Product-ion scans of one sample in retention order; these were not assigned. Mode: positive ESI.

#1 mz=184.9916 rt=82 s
134.922 / 100.0%, 123.992 / 74.6%, 152.931 / 44.6%, 90.950 / 33.7%, 167.955 / 18.3%, 88.966 / 13.9%, 149.946 / 13.0%, 124.997 / 12.6%, 106.983 / 11.5%, 151.029 / 11.1%

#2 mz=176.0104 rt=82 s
95.009 / 100.0%, 86.004 / 63.3%, 104.015 / 31.2%, 76.998 / 29.5%, 125.009 / 22.6%, 116.003 / 21.2%, 107.001 / 10.5%, 84.960 / 10.0%, 86.999 / 7.3%, 118.000 / 7.1%

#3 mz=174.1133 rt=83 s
95.009 / 100.0%, 116.007 / 37.1%, 86.004 / 31.3%, 104.016 / 23.0%, 84.960 / 19.8%, 76.998 / 15.8%, 125.010 / 15.2%, 97.995 / 12.6%, 120.004 / 11.0%, 106.963 / 10.6%

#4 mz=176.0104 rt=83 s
95.009 / 100.0%, 86.004 / 29.1%, 116.006 / 28.6%, 76.997 / 17.4%, 104.014 / 7.8%, 125.011 / 7.6%, 107.002 / 6.7%, 96.008 / 5.6%, 79.021 / 4.6%, 99.989 / 3.2%

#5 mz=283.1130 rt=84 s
146.059 / 100.0%, 118.066 / 92.0%, 188.072 / 63.8%, 143.072 / 47.4%, 144.080 / 21.6%, 132.082 / 19.9%, 117.059 / 17.3%, 115.054 / 16.7%, 159.089 / 14.8%, 91.053 / 13.7%

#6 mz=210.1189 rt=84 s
86.096 / 100.0%, 132.102 / 30.5%, 114.064 / 21.1%, 170.914 / 15.4%, 134.956 / 14.3%, 77.002 / 13.6%, 90.954 / 13.3%, 118.944 / 11.1%, 206.944 / 10.8%, 159.006 / 10.4%

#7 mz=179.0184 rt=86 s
101.003 / 100.0%, 79.021 / 51.6%, 134.959 / 35.7%, 91.054 / 33.4%, 95.008 / 29.7%, 96.993 / 12.9%, 105.046 / 12.3%, 111.970 / 9.6%, 90.948 / 9.4%, 105.014 / 8.4%

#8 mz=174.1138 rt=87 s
95.009 / 100.0%, 116.005 / 87.8%, 86.004 / 76.7%, 125.012 / 67.9%, 76.999 / 65.2%, 104.012 / 34.8%, 84.960 / 32.8%, 86.059 / 14.5%, 116.993 / 14.2%, 134.018 / 12.8%

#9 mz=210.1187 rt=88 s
86.096 / 100.0%, 152.932 / 21.0%, 134.921 / 18.7%, 83.977 / 16.0%, 94.063 / 14.9%, 75.027 / 13.0%, 141.988 / 13.0%, 105.039 / 12.2%, 106.922 / 12.2%, 84.960 / 11.5%

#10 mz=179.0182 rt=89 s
101.002 / 100.0%, 91.054 / 46.2%, 134.956 / 40.6%, 152.965 / 30.3%, 97.007 / 24.9%, 79.022 / 23.4%, 87.999 / 22.5%, 100.076 / 21.6%, 84.958 / 21.3%, 105.037 / 17.7%

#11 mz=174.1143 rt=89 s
95.009 / 100.0%, 86.002 / 50.1%, 125.014 / 47.3%, 116.005 / 19.2%, 84.958 / 15.8%, 108.996 / 14.8%, 156.041 / 12.6%, 120.056 / 12.3%, 76.999 / 11.7%, 102.971 / 10.4%

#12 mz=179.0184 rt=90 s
101.002 / 100.0%, 79.023 / 24.7%, 134.958 / 20.8%, 136.938 / 18.6%, 105.032 / 17.8%, 152.967 / 17.5%, 151.007 / 13.9%, 95.012 / 13.3%, 84.963 / 13.1%, 90.952 / 12.8%

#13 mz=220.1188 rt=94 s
134.956 / 100.0%, 159.009 / 34.6%, 90.055 / 29.2%, 79.022 / 27.6%, 150.949 / 27.6%, 138.952 / 21.4%, 185.963 / 21.0%, 141.971 / 20.6%, 120.936 / 18.9%, 95.048 / 14.8%

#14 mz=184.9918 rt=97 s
134.922 / 100.0%, 123.993 / 55.1%, 118.065 / 32.7%, 124.993 / 32.7%, 167.952 / 31.6%, 168.966 / 28.1%, 114.984 / 27.0%, 143.072 / 26.6%, 152.930 / 22.4%, 141.019 / 19.8%

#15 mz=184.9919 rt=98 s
134.919 / 100.0%, 116.910 / 73.7%, 90.946 / 45.2%, 152.934 / 36.8%, 123.991 / 30.7%, 118.065 / 25.9%, 168.962 / 25.0%, 95.009 / 24.6%, 98.970 / 22.8%, 136.915 / 22.4%

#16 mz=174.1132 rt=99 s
95.009 / 100.0%, 86.004 / 90.8%, 116.005 / 40.0%, 104.013 / 36.9%, 84.962 / 25.9%, 125.010 / 21.5%, 85.084 / 14.5%, 87.100 / 12.6%, 76.997 / 11.7%, 120.005 / 11.7%

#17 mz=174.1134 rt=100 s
95.010 / 100.0%, 86.004 / 98.5%, 104.015 / 69.3%, 116.005 / 60.9%, 76.999 / 28.5%, 84.959 / 19.3%, 86.994 / 19.0%, 125.013 / 18.2%, 171.985 / 18.2%, 96.007 / 16.1%

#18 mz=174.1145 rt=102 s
95.009 / 100.0%, 86.004 / 65.4%, 116.005 / 48.4%, 107.988 / 26.8%, 76.999 / 21.9%, 132.023 / 13.4%, 84.957 / 13.1%, 113.071 / 11.7%, 104.013 / 11.4%, 135.004 / 11.2%

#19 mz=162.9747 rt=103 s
84.960 / 100.0%, 85.058 / 38.2%, 84.045 / 18.8%, 112.965 / 10.6%, 79.024 / 10.1%, 81.018 / 10.1%, 90.985 / 10.1%, 138.959 / 10.1%, 86.060 / 9.2%, 120.089 / 8.7%

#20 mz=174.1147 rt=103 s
95.010 / 100.0%, 86.004 / 42.1%, 125.010 / 26.3%, 107.004 / 24.6%, 76.998 / 19.8%, 116.005 / 17.3%, 104.013 / 14.3%, 117.996 / 9.8%, 117.068 / 8.5%, 84.960 / 6.8%

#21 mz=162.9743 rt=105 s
84.960 / 100.0%, 102.968 / 34.3%, 84.045 / 23.1%, 99.939 / 14.9%, 123.991 / 13.8%, 81.016 / 13.1%, 85.056 / 11.6%, 115.979 / 11.6%, 79.017 / 11.2%, 120.082 / 10.8%

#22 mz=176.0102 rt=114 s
95.010 / 100.0%, 86.004 / 81.7%, 104.014 / 31.1%, 116.008 / 18.9%, 125.012 / 18.8%, 84.960 / 16.7%, 87.000 / 12.7%, 117.007 / 10.0%, 96.005 / 9.3%, 102.973 / 7.7%

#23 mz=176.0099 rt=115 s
95.009 / 100.0%, 86.005 / 72.0%, 116.006 / 54.9%, 104.014 / 40.3%, 76.998 / 26.6%, 125.010 / 21.4%, 84.960 / 20.9%, 134.998 / 6.5%, 103.976 / 6.3%, 102.970 / 5.5%

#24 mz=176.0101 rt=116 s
95.010 / 100.0%, 86.004 / 37.9%, 76.999 / 23.0%, 84.959 / 22.6%, 116.006 / 20.0%, 104.013 / 15.6%, 125.011 / 15.4%, 120.004 / 7.3%, 107.992 / 5.6%, 117.000 / 5.5%

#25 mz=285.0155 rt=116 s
146.060 / 100.0%, 188.071 / 55.2%, 118.064 / 48.1%, 143.073 / 41.4%, 134.977 / 38.7%, 144.083 / 29.6%, 115.054 / 22.7%, 84.960 / 19.9%, 132.077 / 18.8%, 189.073 / 15.7%

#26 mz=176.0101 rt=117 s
95.009 / 100.0%, 86.004 / 41.4%, 76.998 / 32.3%, 116.006 / 25.5%, 104.013 / 16.1%, 125.009 / 12.3%, 107.991 / 7.2%, 84.958 / 6.8%, 86.998 / 6.5%, 96.009 / 5.0%

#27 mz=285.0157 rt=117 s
118.065 / 100.0%, 188.070 / 83.8%, 189.075 / 62.1%, 134.978 / 52.3%, 147.067 / 50.0%, 143.069 / 46.8%, 146.061 / 46.3%, 144.079 / 35.2%, 116.962 / 32.9%, 142.066 / 32.4%

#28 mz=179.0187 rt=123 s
101.003 / 100.0%, 91.053 / 42.1%, 134.955 / 41.0%, 84.959 / 25.5%, 87.999 / 15.7%, 90.946 / 15.7%, 79.021 / 14.4%, 89.941 / 12.5%, 105.037 / 12.2%, 92.056 / 9.6%

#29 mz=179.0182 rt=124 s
101.003 / 100.0%, 105.043 / 33.3%, 134.959 / 29.7%, 97.009 / 18.2%, 91.054 / 14.7%, 90.946 / 13.6%, 121.910 / 12.2%, 81.020 / 11.0%, 128.028 / 10.6%, 110.996 / 10.1%

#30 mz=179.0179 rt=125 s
101.003 / 100.0%, 79.023 / 30.0%, 134.959 / 20.7%, 105.046 / 18.6%, 88.001 / 15.1%, 91.054 / 14.1%, 118.010 / 11.4%, 152.969 / 10.7%, 123.054 / 10.3%, 102.005 / 9.7%

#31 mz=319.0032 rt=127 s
84.960 / 100.0%, 180.982 / 12.5%, 162.970 / 11.3%, 136.928 / 10.9%, 146.995 / 8.3%, 102.972 / 8.0%, 84.045 / 7.2%, 172.946 / 5.6%, 149.001 / 5.2%, 191.015 / 4.8%

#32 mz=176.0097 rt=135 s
95.009 / 100.0%, 86.004 / 96.9%, 104.014 / 44.5%, 116.007 / 39.8%, 76.998 / 29.5%, 91.053 / 15.0%, 84.958 / 14.5%, 125.012 / 11.4%, 87.007 / 11.2%, 108.996 / 10.9%

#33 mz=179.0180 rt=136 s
91.056 / 100.0%, 105.036 / 57.4%, 101.003 / 46.7%, 119.049 / 39.0%, 95.050 / 19.0%, 134.960 / 15.4%, 98.032 / 12.2%, 118.925 / 11.1%, 105.011 / 10.9%, 93.055 / 9.5%

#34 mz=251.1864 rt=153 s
177.012 / 100.0%, 79.021 / 62.9%, 109.099 / 30.4%, 105.069 / 22.0%, 173.121 / 19.5%, 155.069 / 17.5%, 172.132 / 17.5%, 233.164 / 15.6%, 95.052 / 14.1%, 207.989 / 13.8%

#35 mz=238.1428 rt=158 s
238.142 / 100.0%, 86.004 / 15.9%, 79.056 / 13.1%, 203.088 / 12.8%, 103.056 / 11.2%, 211.174 / 10.6%, 222.125 / 10.0%, 91.052 / 9.4%, 95.084 / 9.1%, 83.087 / 8.1%

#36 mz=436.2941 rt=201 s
376.261 / 100.0%, 292.203 / 22.3%, 377.264 / 18.0%, 302.186 / 15.3%, 209.129 / 13.8%, 275.176 / 12.7%, 125.071 / 12.3%, 293.187 / 12.2%, 208.144 / 8.9%, 218.128 / 8.5%

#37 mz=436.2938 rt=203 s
376.261 / 100.0%, 302.188 / 18.4%, 292.203 / 15.7%, 377.265 / 14.4%, 209.128 / 11.9%, 125.072 / 9.8%, 275.176 / 9.6%, 208.144 / 8.6%, 293.193 / 6.7%, 394.273 / 5.2%

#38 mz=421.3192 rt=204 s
376.261 / 100.0%, 377.264 / 16.8%, 292.201 / 15.2%, 302.186 / 13.3%, 209.129 / 12.4%, 275.175 / 8.7%, 421.319 / 8.6%, 293.190 / 6.7%, 125.072 / 6.5%, 218.130 / 5.0%

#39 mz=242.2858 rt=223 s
242.286 / 100.0%, 200.200 / 29.6%, 128.060 / 7.2%, 172.114 / 5.5%, 88.079 / 5.2%, 156.979 / 4.7%, 85.100 / 4.4%, 131.000 / 4.4%, 115.025 / 4.1%, 201.212 / 4.1%

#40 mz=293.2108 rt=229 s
81.070 / 100.0%, 79.054 / 71.3%, 95.086 / 64.8%, 184.076 / 61.3%, 293.211 / 60.3%, 118.924 / 52.8%, 154.942 / 47.2%, 256.002 / 45.2%, 105.045 / 39.7%, 164.119 / 39.7%

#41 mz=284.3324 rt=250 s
284.331 / 100.0%, 85.103 / 14.1%, 194.967 / 11.3%, 84.079 / 10.4%, 215.902 / 10.0%, 200.873 / 9.5%, 91.058 / 7.9%, 154.933 / 7.9%, 199.996 / 7.6%, 201.151 / 7.6%

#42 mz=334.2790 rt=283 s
79.022 / 100.0%, 256.265 / 39.4%, 257.268 / 10.2%, 91.053 / 6.9%, 89.062 / 6.0%, 159.118 / 5.5%, 124.086 / 5.3%, 297.290 / 5.3%, 141.072 / 4.9%, 88.077 / 4.7%

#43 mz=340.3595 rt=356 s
340.359 / 100.0%, 88.076 / 28.1%, 338.339 / 19.3%, 172.916 / 11.1%, 91.051 / 9.8%, 104.978 / 9.0%, 140.980 / 8.5%, 159.072 / 8.5%, 338.202 / 8.2%, 187.072 / 7.9%

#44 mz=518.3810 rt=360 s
249.069 / 100.0%, 361.193 / 89.7%, 305.133 / 53.9%, 417.255 / 44.6%, 362.195 / 28.6%, 473.318 / 27.5%, 250.072 / 23.6%, 173.036 / 14.1%, 306.136 / 10.9%, 98.988 / 8.2%

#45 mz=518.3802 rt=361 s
249.069 / 100.0%, 361.192 / 69.7%, 305.133 / 51.8%, 417.253 / 21.9%, 473.317 / 21.1%, 250.071 / 18.0%, 362.193 / 15.7%, 173.034 / 15.6%, 306.132 / 10.7%, 147.117 / 8.4%

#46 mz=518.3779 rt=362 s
249.068 / 100.0%, 305.129 / 72.5%, 361.192 / 67.0%, 417.258 / 40.8%, 173.034 / 20.4%, 362.195 / 19.5%, 473.320 / 19.2%, 184.073 / 15.7%, 250.072 / 13.9%, 474.329 / 13.1%

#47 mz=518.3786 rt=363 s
249.068 / 100.0%, 361.196 / 63.1%, 305.131 / 49.1%, 417.254 / 39.1%, 362.201 / 13.5%, 173.039 / 12.5%, 125.001 / 12.2%, 473.311 / 10.3%, 250.083 / 9.9%, 418.263 / 9.7%

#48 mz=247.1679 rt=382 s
124.087 / 100.0%, 107.059 / 31.0%, 148.088 / 18.1%, 134.061 / 12.7%, 83.059 / 11.2%, 138.966 / 9.2%, 124.061 / 8.2%, 118.972 / 7.2%, 144.057 / 7.2%, 165.112 / 6.9%

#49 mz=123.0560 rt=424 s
123.057 / 100.0%, 80.049 / 93.6%, 78.034 / 20.7%, 96.043 / 12.8%, 106.029 / 6.6%, 83.060 / 6.5%, 77.042 / 2.5%, 100.944 / 2.2%, 117.001 / 2.2%, 81.051 / 2.2%

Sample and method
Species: Mus musculus
Mass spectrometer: maXis
This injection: material: footpad tissue
Data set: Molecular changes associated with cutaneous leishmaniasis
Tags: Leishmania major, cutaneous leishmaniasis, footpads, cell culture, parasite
